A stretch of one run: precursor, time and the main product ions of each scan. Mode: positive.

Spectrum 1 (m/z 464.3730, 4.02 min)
73.0513	5
74.0986	60
207.0264	3
223.0691	18
281.0527	31
281.0779	6
283.0678	10
355.0693	69
464.3773	100

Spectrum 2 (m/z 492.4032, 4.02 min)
100.1116	4
101.1111	4
102.1298	97
251.0318	9
307.1067	66
363.1761	57
391.2836	25
407.1696	11
419.2312	44
475.1790	23
475.2977	100
475.3201	8
492.4015	90

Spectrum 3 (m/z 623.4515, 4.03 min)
59.0624	14
59.0912	1
145.0601	1
159.0847	1
233.0847	3
283.1532	4
413.2726	3
623.4543	100

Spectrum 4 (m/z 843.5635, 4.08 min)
100.1135	9
184.0751	1
783.4083	16
843.5684	100

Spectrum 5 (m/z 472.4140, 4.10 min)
59.0630	19
83.0890	4
88.1180	3
102.1301	62
171.0011	6
194.1225	8
219.1731	11
297.1820	10
352.2616	23
412.2817	6
413.2629	100
414.2755	67
423.3453	11
454.3321	6
455.4073	9
457.2814	56

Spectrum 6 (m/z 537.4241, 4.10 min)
59.0639	25
281.0565	100
340.9930	24
361.1004	57
400.0374	26
433.2999	44
477.2321	9
504.1071	10

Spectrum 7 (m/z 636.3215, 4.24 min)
533.2082	5
574.0552	5
574.1415	3
589.2748	17
618.1805	2
619.2879	100
619.3357	13
636.3287	26

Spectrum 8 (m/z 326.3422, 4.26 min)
59.0569	1
88.1151	5
100.1167	2
109.1044	1
130.1227	1
180.1737	2
181.0786	2
189.0928	2
208.1725	2
209.1878	2
225.0852	2
225.1813	1
242.1843	1
267.1416	1
267.1693	1
284.2856	2
284.2976	7
291.1932	1
291.2642	1
309.2289	20
309.2829	1
326.3420	100

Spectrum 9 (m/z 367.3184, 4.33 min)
88.1146	24
156.0754	11
195.0673	10
209.0009	11
209.0907	8
209.1672	7
219.0695	13
223.1055	12
241.0948	11
266.1588	26
279.0933	32
280.0962	50
280.2076	16
282.1519	13
284.1870	20
307.0443	21
307.0856	14
322.1680	7
325.1862	16
349.3340	11
350.1510	9
367.3169	100

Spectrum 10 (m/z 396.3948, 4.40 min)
59.0631	100
309.2064	2
338.3394	11
396.3930	91

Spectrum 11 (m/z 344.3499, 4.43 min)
98.9848	4
133.0809	1
152.0626	3
153.0695	2
168.0531	2
174.9938	4
215.0222	5
228.0887	1
233.0381	2
243.0882	1
250.9939	5
251.0439	4
327.0065	11
327.0789	48
327.2042	4
344.3490	100

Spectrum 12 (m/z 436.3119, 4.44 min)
57.0736	2
71.0868	3
113.1362	5
149.0233	56
154.0563	2
161.1360	2
167.0347	10
261.1445	6
278.2198	5
279.1599	3
279.1706	4
295.1857	5
348.2628	9
364.2256	16
376.2792	17
376.2961	39
376.3242	5
380.2621	6
391.2868	73
419.1484	6
419.1731	9
436.3135	100

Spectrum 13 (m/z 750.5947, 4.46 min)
184.0719	3
301.1418	3
413.2659	100
750.5932	15

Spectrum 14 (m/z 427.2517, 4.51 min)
164.9805	6
164.9912	9
178.9994	54
247.0687	18
257.0327	7
261.0865	11
366.8970	13
427.2510	100

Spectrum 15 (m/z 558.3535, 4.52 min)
117.0732	11
275.2487	3
292.2640	24
396.3233	100
558.3471	11

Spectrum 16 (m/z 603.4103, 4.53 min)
95.0849	2
117.0715	7
292.2630	13
309.2912	5
396.3253	100
547.1162	8
558.3560	10
558.3754	4

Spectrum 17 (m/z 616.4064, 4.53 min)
59.0637	31
59.0749	4
143.1561	6
557.1572	13
616.4092	100

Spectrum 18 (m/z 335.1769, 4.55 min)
143.0867	2
149.0266	17
215.1383	14
223.0505	5
243.1749	32
271.2065	50
274.9266	5
277.1426	10
279.1172	22
283.1475	16
335.1815	100

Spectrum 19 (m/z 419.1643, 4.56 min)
71.0897	6
83.0505	3
85.0989	6
121.0300	1
127.1456	5
148.1217	3
149.0198	23
167.0333	3
217.1521	7
275.1525	6
275.1662	7
281.1199	3
335.1841	4
337.1696	2
337.1805	6
363.0969	8
419.1642	100

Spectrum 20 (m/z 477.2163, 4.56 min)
147.1172	3
159.0819	2
193.0377	2
205.0417	3
213.1593	3
215.1416	9
223.0511	13
243.1760	3
271.2041	17
279.1140	28
297.1259	2
305.0341	12
335.1767	53
361.0949	29
417.1586	100
477.2188	4

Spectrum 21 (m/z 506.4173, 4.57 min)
88.1153	27
321.0202	25
321.0393	4
377.1002	85
433.1495	29
433.2517	5
489.2092	100
506.4232	47

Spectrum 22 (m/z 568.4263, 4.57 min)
119.0874	4
133.0936	4
141.0659	3
145.1010	4
147.1124	4
156.0995	1
157.1107	3
169.1037	2
177.1263	1
183.1145	5
194.1118	1
197.1300	2
200.1606	3
209.1293	3
297.2090	4
338.2656	7
430.3219	7
476.3676	10
512.1827	10
568.4250	100

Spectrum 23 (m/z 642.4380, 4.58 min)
336.1811	2
456.1334	3
457.1379	2
487.3300	3
505.3435	2
509.1930	2
511.1876	5
512.1953	9
513.1965	11
568.2521	4
569.2581	11
621.3134	3
624.3172	6
625.3182	100
625.4110	3

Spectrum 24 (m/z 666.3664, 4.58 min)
335.1753	2
433.1510	3
453.1214	3
509.1838	11
565.2481	8
621.3089	100
666.3655	100

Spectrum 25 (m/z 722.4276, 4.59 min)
101.1090	1
102.1292	17
433.1510	2
453.1284	1
509.1858	3
565.2469	4
621.3087	51
722.4241	100

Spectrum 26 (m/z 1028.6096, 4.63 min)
391.2839	3
509.1824	6
565.2460	8
621.3080	100
638.3333	38
1028.6124	14

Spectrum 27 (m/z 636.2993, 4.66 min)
337.1607	6
509.1739	18
509.2084	5
521.4716	7
619.2880	48
619.3106	5
621.3149	100

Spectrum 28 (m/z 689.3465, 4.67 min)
69.0467	14
621.2753	1
621.3046	3
628.3159	4
629.3241	13
647.3301	1
647.3543	2
689.3484	100

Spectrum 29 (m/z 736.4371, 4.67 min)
74.0996	1
115.0832	1
116.1053	3
116.1438	47
453.1241	1
509.1940	2
621.3148	21
623.3190	6
718.2912	1
736.4404	100

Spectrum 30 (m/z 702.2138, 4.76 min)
147.0642	3
184.0715	6
207.0327	5
223.0639	12
267.0007	13
281.0532	16
297.0840	9
309.2803	4
341.0167	21
355.0731	54
371.1017	52
429.0854	30
445.1220	32
463.1288	3
519.1447	3
577.8796	3
644.3018	10
651.1423	5
667.1521	8
667.1813	8
685.1650	5
702.2108	100

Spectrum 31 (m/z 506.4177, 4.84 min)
88.1140	57
165.0962	5
177.0919	2
195.0391	2
207.1363	9
221.1638	3
236.1808	3
263.2049	6
292.2299	8
302.2217	3
320.2497	6
362.2818	2
376.2927	2
386.3342	3
404.3594	8
418.3778	35
428.3530	3
445.3558	8
446.3713	25
461.2872	2
489.2299	7
506.4171	100

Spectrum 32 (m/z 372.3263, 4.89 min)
57.0731	1
59.0648	1
60.0611	1
69.0750	2
71.0895	1
88.1150	1
95.0828	1
98.9809	1
109.1073	1
115.0553	6
117.0716	24
239.2384	15
268.2604	15
327.0855	2
355.1096	28
372.3264	100

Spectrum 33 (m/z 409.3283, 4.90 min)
149.0224	42
149.0939	7
150.0275	18
151.0742	6
165.0934	11
167.1353	9
205.1205	7
229.1667	5
289.0474	8
392.2880	65
409.3234	100

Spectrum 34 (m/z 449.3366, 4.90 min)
59.0641	52
389.1296	2
416.3785	4
449.3334	100

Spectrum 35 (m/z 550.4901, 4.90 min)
88.1135	37
132.1381	4
369.1181	4
381.1236	8
437.1660	4
438.1936	16
467.2367	2
490.2463	5
494.2437	7
533.2735	10
533.3908	10
550.4858	100

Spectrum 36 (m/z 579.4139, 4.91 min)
117.0711	11
239.2360	11
268.2575	9
371.1437	5
372.3256	100
519.2960	6
534.3646	8
579.4167	50

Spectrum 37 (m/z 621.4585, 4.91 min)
88.1142	4
215.1426	5
220.9731	2
223.0519	14
241.0634	3
243.1698	4
271.2036	15
279.1115	17
297.1227	4
321.0299	2
335.1739	14
377.0927	4
397.0584	6
433.1575	6
453.1223	24
509.1822	100
561.3437	13
565.2449	68
619.3531	3
621.4605	3

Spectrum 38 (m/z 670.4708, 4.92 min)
105.0677	3
119.0913	2
239.2413	5
309.2734	7
385.3019	4
519.3614	5
610.2734	3
625.3229	1
625.3966	4
625.4191	20
635.5306	2
653.4279	12
653.4545	1
670.4613	100

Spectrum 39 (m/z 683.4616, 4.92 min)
59.0614	2
59.0708	1
319.2373	1
409.2711	4
467.3602	3
485.3601	1
494.3942	2
510.1779	1
511.1937	7
621.3129	1
622.3137	6
623.3149	25
623.4185	1
683.4666	100

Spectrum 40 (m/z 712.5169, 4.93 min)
59.0626	2
88.1116	7
249.8926	2
485.3788	17
595.4727	2
712.5151	100

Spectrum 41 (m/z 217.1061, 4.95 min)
54.9923	7
58.0700	2
59.0664	11
69.0703	4
98.9785	15
115.9681	3
133.9752	2
155.0703	9
157.0203	5
157.9719	5
158.0135	14
173.0805	13
175.9812	4
217.1030	100

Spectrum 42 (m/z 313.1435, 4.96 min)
65.0398	2
91.0560	78
121.0340	3
128.9496	3
149.0234	100
183.0715	3
187.0309	3
205.0855	34
239.0697	8
296.1979	3
313.1432	58

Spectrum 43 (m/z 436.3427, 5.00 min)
71.0890	4
121.0274	4
149.0223	72
167.0385	10
275.1654	12
279.1509	5
279.1708	7
391.2845	64
419.1762	6
419.3059	17
419.3215	12
436.3373	100

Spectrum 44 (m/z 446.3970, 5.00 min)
71.0847	3
81.0722	6
83.0870	3
136.1180	6
139.0727	7
140.0791	6
165.0909	100
205.1197	7
222.1247	7
307.2912	11
308.3045	23
405.3170	26
418.3704	16
428.3289	13
428.3631	26
428.3899	50
429.3431	7
429.3682	70
429.3963	10

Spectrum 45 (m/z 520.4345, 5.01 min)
88.1125	100
133.0871	4
503.3123	65
520.4393	97

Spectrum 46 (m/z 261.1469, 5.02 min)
98.9757	100
99.9805	13
139.9984	8
140.0055	23
141.0063	11
158.9975	12
159.0320	12
160.0040	33
160.0344	16

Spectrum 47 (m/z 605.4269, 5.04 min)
117.0716	3
265.2498	3
294.2798	24
397.0950	2
398.3416	100
560.3597	3
560.3780	6
605.4255	27

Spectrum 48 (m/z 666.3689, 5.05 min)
279.1177	4
509.1866	6
565.2575	17
606.2003	2
606.3218	5
621.3082	87
666.3718	100

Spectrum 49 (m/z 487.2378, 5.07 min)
147.0193	15
165.0293	9
210.9893	10
305.0400	3
361.0926	6
417.1595	100
452.3459	4

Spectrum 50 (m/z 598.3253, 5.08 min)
311.2617	8
521.1488	5
536.1425	3
563.4545	5
563.4770	17
581.4944	3
598.3331	100

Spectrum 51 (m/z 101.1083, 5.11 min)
55.0578	12
59.0530	6
59.0666	42
60.0479	16
83.0811	2
84.0941	5
101.1102	100

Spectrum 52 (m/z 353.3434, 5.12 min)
59.0626	39
59.0656	19
252.1272	100
280.0961	42

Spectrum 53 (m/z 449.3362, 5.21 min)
59.0624	51
405.0205	8
416.3655	2
449.3373	100

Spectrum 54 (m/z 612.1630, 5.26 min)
73.0500	3
207.0304	6
223.0620	16
265.0103	3
266.9903	4
281.0528	93
297.0860	33
299.0624	10
355.0703	62
357.0698	2
371.0984	18
415.0258	2
507.0774	4
549.4097	3
595.1328	12
595.3571	13
612.1634	100

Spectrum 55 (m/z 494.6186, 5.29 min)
83.0849	3
88.1180	3
103.0851	3
104.1124	5
152.1490	6
187.0358	37
403.3676	2
431.3586	7
453.3337	100
477.4187	12

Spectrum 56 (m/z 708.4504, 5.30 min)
88.0740	2
88.1131	100
182.0531	7
184.0764	11
621.3330	13
621.3693	10

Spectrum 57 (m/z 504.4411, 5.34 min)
74.0990	7
165.0886	3
337.1724	2
431.3384	9
431.3592	18
504.4395	100

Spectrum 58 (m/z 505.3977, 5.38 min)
59.0641	48
445.3627	4
505.3916	100

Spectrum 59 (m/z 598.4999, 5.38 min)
127.1116	2
285.2498	6
311.2594	46
313.2740	23
325.2347	17
325.2625	6
327.2480	17
353.2786	2
469.3645	10
563.4232	5
563.4548	75
563.4747	49
581.4724	29
581.4880	5
598.4933	100

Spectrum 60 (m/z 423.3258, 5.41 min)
95.0870	18
165.0936	96
167.0853	12
205.1150	100

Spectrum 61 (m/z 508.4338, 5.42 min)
118.1285	2
123.1157	8
445.3599	5
445.3817	15
490.4387	3
491.3002	13
491.3925	10
508.4326	100

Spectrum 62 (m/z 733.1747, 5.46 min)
184.0715	36
309.2768	100
310.2932	4
727.4980	17

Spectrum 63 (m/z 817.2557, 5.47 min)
59.0637	13
179.1088	2
219.1713	15
309.2755	27
339.2901	12
340.2858	6
364.2978	10
470.2236	15
730.5368	46
800.5170	36
817.2590	100

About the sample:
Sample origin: Homo sapiens
Material: white adipose tissue
Method: positive ion mode
Treatment: vehicle control (untreated)
Dataset: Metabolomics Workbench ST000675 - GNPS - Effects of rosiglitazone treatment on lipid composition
